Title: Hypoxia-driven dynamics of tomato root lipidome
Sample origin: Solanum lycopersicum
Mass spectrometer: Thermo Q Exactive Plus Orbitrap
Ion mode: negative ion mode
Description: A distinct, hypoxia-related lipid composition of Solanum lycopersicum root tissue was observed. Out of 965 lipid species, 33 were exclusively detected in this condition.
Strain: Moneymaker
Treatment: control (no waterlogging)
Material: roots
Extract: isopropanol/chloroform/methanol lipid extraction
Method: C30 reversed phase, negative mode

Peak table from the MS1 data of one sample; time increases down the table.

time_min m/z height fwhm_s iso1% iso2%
1.20 211.133 3.0e5 16 - -
1.20 153.868 3.0e5 8 - -
1.20 101.059 2.8e5 14 - -
1.20 414.076 2.5e5 5 - -
1.20 215.165 2.5e5 10 - -
1.20 413.078 2.5e5 5 - -
1.20 285.207 2.2e5 13 - -
1.20 339.233 1.8e5 11 - -
1.20 511.095 1.7e5 6 - -
1.20 361.133 1.5e5 13 - -
1.20 418.041 1.5e5 6 - -
1.20 303.137 1.1e5 10 - -
1.20 143.107 1.0e5 10 - -
1.20 243.197 1.0e5 6 - -
1.20 159.982 9.0e4 14 - -
1.20 552.076 8.4e4 8 - -
1.20 158.909 8.1e4 10 - -
1.23 165.836 6.2e5 8 - -
1.23 135.894 4.3e5 11 - -
1.23 243.033 3.2e5 8 - -
1.23 381.153 2.9e5 13 - -
1.23 447.276 2.7e5 8 - -
1.23 397.148 2.4e5 13 - -
1.23 117.909 2.4e5 8 - -
1.23 293.870 1.7e5 11 - -
1.23 132.899 1.7e5 11 - -
1.23 412.083 1.5e5 13 - -
1.23 137.891 1.4e5 9 - -
1.23 116.946 1.3e5 8 - -
1.23 155.865 1.1e5 9 - -
1.23 229.181 1.1e5 11 - -
1.23 319.132 8.5e4 13 - -
1.23 277.875 6.3e4 21 - -
1.23 196.854 6.1e4 6 - -
1.25 215.084 4.9e5 6 - -
1.25 168.835 4.8e5 9 - -
1.25 172.829 4.2e5 9 - -
1.25 303.973 3.6e5 6 - -
1.25 312.769 2.8e5 8 - -
1.25 207.836 2.8e5 6 - -
1.25 314.766 2.5e5 8 - -
1.25 179.891 2.5e5 13 - -
1.25 205.839 2.4e5 8 - -
1.25 322.798 1.8e5 6 - -
1.25 174.828 1.5e5 9 - -
1.25 173.868 1.4e5 13 - -
1.25 115.959 1.3e5 22 - -
1.25 349.994 9.9e4 5 - -
1.25 314.002 9.8e4 10 - -
1.25 116.968 6.9e4 8 - -
1.28 301.166 6.7e5 10 15 -
1.28 100.924 4.6e5 18 - -
1.28 129.878 1.1e5 11 - -
1.28 324.795 9.6e4 8 - -
1.28 183.897 9.3e4 24 - -
1.28 175.865 8.8e4 10 - -
1.28 181.889 8.4e4 14 - -
1.28 300.031 6.9e4 13 - -
1.30 163.896 2.3e5 21 - -
1.30 332.827 1.1e5 27 - -
1.30 144.928 7.8e4 8 - -
1.30 180.861 6.0e4 8 - -
1.33 146.922 5.6e5 26 - -
1.33 430.164 4.1e5 10 23 31
1.33 190.928 3.8e5 21 - -
1.33 146.938 1.7e5 14 - -
1.33 165.893 8.1e4 10 - -
1.33 324.030 6.9e4 8 - -
1.36 395.191 5.0e5 29 - -
1.36 509.164 1.5e5 6 - -
1.36 540.117 1.5e5 8 - -
1.36 539.110 1.3e5 8 - -
1.36 661.346 1.2e5 16 - -
1.36 672.379 1.1e5 13 - -
1.36 552.176 6.4e4 6 - -
1.41 179.116 8.3e4 13 - -
1.44 303.899 5.9e5 32 26 -
1.44 157.122 1.1e5 16 - -
1.44 112.946 1.1e5 16 - -
1.44 112.981 9.6e4 30 - -
1.44 375.185 8.1e4 8 - -
1.44 241.913 7.0e4 19 - -
1.44 174.925 6.2e4 22 - -
1.44 265.010 6.0e4 18 - -
1.46 121.028 4.8e5 59 - -
1.46 112.980 1.1e5 38 - -
1.46 160.892 1.1e5 115 - -
1.46 193.037 7.8e4 18 - -
1.49 130.928 3.8e5 24 - -
1.49 660.343 3.3e5 18 - -
1.49 257.909 1.9e5 27 - -
1.49 178.977 1.0e5 77 - -
1.49 152.977 6.9e4 48 - -
1.49 686.395 6.6e4 24 - -
1.52 237.149 5.3e5 21 - -
1.52 115.915 1.7e5 24 - -
1.52 258.057 1.7e5 18 - -
1.52 267.153 1.4e5 13 - -
1.52 144.916 1.0e5 19 - -
1.52 144.928 1.0e5 21 - -
